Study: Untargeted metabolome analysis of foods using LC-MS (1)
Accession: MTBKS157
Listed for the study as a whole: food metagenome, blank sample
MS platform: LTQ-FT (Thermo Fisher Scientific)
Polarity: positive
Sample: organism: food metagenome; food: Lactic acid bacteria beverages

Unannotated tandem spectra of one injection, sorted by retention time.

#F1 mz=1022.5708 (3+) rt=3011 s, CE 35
strong (>30%): 946.3126 958.3545 984.2734 987.1930 1163.4373 1314.1018
medium (5-30%): 803.6692 901.7544 959.3384 983.6163 986.4498 1084.8770 1151.8157 1152.8279 1313.2677 1418.8741 1926.4685 1977.8182

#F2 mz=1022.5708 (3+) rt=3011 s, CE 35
strong (>30%): 1854.7328 1957.7659 1977.0582 1984.9246 1985.8881 1997.3290
medium (5-30%): 1837.7977 1888.4690 1931.4539 1934.2688 1941.6735 1954.3927 1962.1125 1980.7577 1982.2367 1983.3378 1992.6770 1996.5570

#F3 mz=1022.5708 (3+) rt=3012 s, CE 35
strong (>30%): 946.5260 958.3352 959.0042 984.2681 987.1086 1085.0729 1152.8567 1163.1687 1163.9209 1314.0250 1419.5962
medium (5-30%): 803.7847 1085.9757 1151.7985 1314.9159 1418.7795 1904.6666 1938.1760

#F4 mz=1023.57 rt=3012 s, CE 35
strong (>30%): 946.3606 958.3466 984.1639 986.5122 987.2026
medium (5-30%): 731.4125 738.2041 742.3391 795.1929 803.6560 898.6648 899.6989 901.7306 902.6775 941.2715 959.1826 978.6329 983.5291

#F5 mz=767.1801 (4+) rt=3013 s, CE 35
strong (>30%): 1818.4447 1856.0052 1866.2249 1919.4402 1927.9148 1954.9841 1961.1417 1969.3927 1973.4628 1982.6759 1990.5022 1995.8522
medium (5-30%): 737.9841 1941.9524 1950.9055 1954.3387 1959.1759 1984.5139

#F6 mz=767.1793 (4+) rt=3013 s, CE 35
strong (>30%): 738.1357 1914.7504 1947.1893 1956.1379 1966.7938 1970.6276 1983.8435
medium (5-30%): 946.1403 983.7020 1924.1292 1927.9034 1936.1981 1940.3958 1960.8278 1962.2352 1963.7709 1980.9690 1994.0149

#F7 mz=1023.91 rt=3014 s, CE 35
strong (>30%): 804.0548 946.6954 958.4711 959.2898 984.3296 986.9202 987.6687
medium (5-30%): 633.4236 731.4143 732.1598 876.5736 898.5806 899.7477 901.6378 902.4691 921.5469 950.2722 978.5872

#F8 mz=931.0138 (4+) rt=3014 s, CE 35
strong (>30%): 901.8733 1094.5648 1164.4857 1940.9169 1963.5623 1977.6351
medium (5-30%): 859.1578 1131.0778 1131.7778 1202.0769 1229.5444 1285.9061 1314.1556 1966.5419 1973.4934 1979.2325 1985.3811 1990.5554

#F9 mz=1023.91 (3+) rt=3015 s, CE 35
strong (>30%): 946.5513 958.3682 959.1223 984.2791 987.2272 1085.4602 1152.8512 1163.2075 1163.8768 1314.2140 1314.8527 1419.5675 1901.1648 1924.5170 1973.3151 1988.9957 1995.0885
medium (5-30%): 1151.8021

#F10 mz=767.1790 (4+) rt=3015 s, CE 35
strong (>30%): 1918.9578 1921.0282 1932.5226 1955.9303 1965.4872 1975.5432 1982.1613 1987.6315 1998.0785
medium (5-30%): 737.7177 1909.1635 1910.4637 1928.4127 1929.2665 1951.0643 1957.9867 1962.0667 1976.8396

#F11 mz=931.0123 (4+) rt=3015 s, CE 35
strong (>30%): 902.0155 1094.6200 1164.5737 1939.4924
medium (5-30%): 742.5259 857.5648 873.7321 876.7603 994.1379 1286.1124 1314.5348 1895.8363 1937.7667 1969.0731 1970.0968 1993.5685 1995.4220 1999.3070

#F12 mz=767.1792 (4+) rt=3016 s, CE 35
strong (>30%): 738.0542 1967.3214 1973.8234 1986.3470 1989.4801
medium (5-30%): 738.9495 875.8817 945.7772 1853.3783 1902.6112 1939.7137 1942.4110 1943.7408 1968.2662 1978.2911 1982.9177 1993.9542 1999.5404
